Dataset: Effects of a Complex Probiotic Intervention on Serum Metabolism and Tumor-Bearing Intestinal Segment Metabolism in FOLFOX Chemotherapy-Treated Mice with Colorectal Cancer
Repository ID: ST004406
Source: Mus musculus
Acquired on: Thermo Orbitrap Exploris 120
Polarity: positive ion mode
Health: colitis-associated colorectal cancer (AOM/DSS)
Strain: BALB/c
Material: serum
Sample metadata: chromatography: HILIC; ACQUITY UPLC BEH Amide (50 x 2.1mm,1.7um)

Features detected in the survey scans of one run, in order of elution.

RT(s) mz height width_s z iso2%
76 827.061 2.4e5 13 - -
76 563.523 2.2e5 9 - -
76 472.555 2.1e5 18 - -
76 555.556 1.9e5 5 - -
76 500.055 1.9e5 13 - -
76 416.556 1.9e5 14 - -
76 141.067 1.6e5 14 - -
76 548.067 1.6e5 15 - -
76 114.034 1.5e5 3 - -
76 601.070 1.5e5 18 - -
76 929.073 1.5e5 10 - -
76 114.076 1.5e5 5 - -
76 883.540 1.5e5 10 - -
76 1113.087 1.4e5 17 - -
76 556.441 1.3e5 27 - -
76 111.092 1.1e5 20 - -
76 888.088 1.1e5 5 - -
76 86.071 1.1e5 5 - -
76 821.070 1.7e6 17 1 62
76 114.062 1.1e6 3 - -
76 658.067 1.0e6 20 - -
76 870.079 8.1e5 16 - -
76 981.078 6.7e5 18 - -
76 230.046 5.7e5 19 - -
76 983.075 4.8e5 18 1 -
76 418.553 4.6e5 17 - -
76 343.006 3.8e5 19 - -
76 136.048 3.3e5 6 - -
76 713.003 3.0e5 8 - -
76 443.058 2.8e5 10 - -
76 714.566 2.7e5 13 - -
76 311.548 2.6e5 13 - -
76 714.981 2.2e5 20 - -
76 711.005 2.2e5 15 - -
76 714.998 2.1e5 15 - -
76 313.545 2.0e5 15 - -
76 78.564 2.0e5 17 - -
76 1116.081 1.9e5 16 1 -
76 183.996 1.8e5 19 - -
76 132.677 1.8e5 19 - -
76 132.455 1.8e5 19 - -
76 394.048 1.7e5 15 - -
76 723.532 1.6e5 14 - -
76 997.084 1.6e5 29 - -
76 953.579 1.5e5 13 1 -
76 180.038 1.4e5 15 - -
76 819.737 1.4e5 3 - -
76 725.048 1.3e5 10 - -
76 1195.585 1.3e5 14 1 -
76 143.064 1.1e5 7 - -
76 836.611 1.1e5 5 - -
76 80.118 9.6e4 14 - -
77 450.048 1.2e6 20 - -
77 268.104 3.2e5 7 - -
77 114.074 2.9e5 5 - -
77 88.064 2.6e5 10 - -
77 715.146 2.4e5 17 - -
77 871.578 2.2e5 22 - -
77 926.079 2.2e5 9 1 57
77 610.056 2.1e5 13 - -
77 1088.083 1.9e5 19 - -
77 925.079 1.7e5 19 - -
77 979.414 1.7e5 13 - -
77 1038.075 1.6e5 15 1 -
77 910.074 1.6e5 15 - -
77 1192.589 1.6e5 8 - -
77 1030.088 1.5e5 12 - -
77 730.735 1.4e5 17 - -
77 909.409 1.4e5 17 - -
77 908.078 1.4e5 14 - -
77 1069.749 1.4e5 17 - -
77 1069.083 1.4e5 9 - -
77 709.153 1.1e5 14 - -
77 1006.580 1.0e5 7 - -
78 341.009 2.2e5 19 - -
78 722.016 2.2e5 23 - -
78 999.079 2.0e5 17 - -
78 1087.419 1.8e5 25 - -
78 832.584 1.3e5 7 - -
78 288.041 1.0e5 10 - -
78 717.557 9.8e4 12 - -
78 714.029 2.3e5 21 - -
78 985.071 1.9e5 13 - -
78 558.051 1.6e5 15 - -
78 371.167 1.5e5 3 - -
78 223.071 1.3e5 3 - -
78 139.123 8.6e4 10 - -
79 112.050 7.0e5 7 - -
79 258.108 4.6e5 6 - -
79 1070.416 1.4e5 7 - -
79 1090.081 1.0e5 16 - -
80 259.092 2.5e5 5 - -
80 780.552 1.9e5 17 - -
80 980.578 1.3e5 11 1 -
80 1089.415 1.3e5 13 - -
80 506.324 1.6e5 15 - -
80 121.032 1.5e5 23 - -
80 343.295 1.4e5 8 - -
80 104.107 1.0e5 13 - -
80 710.570 9.8e4 8 - -
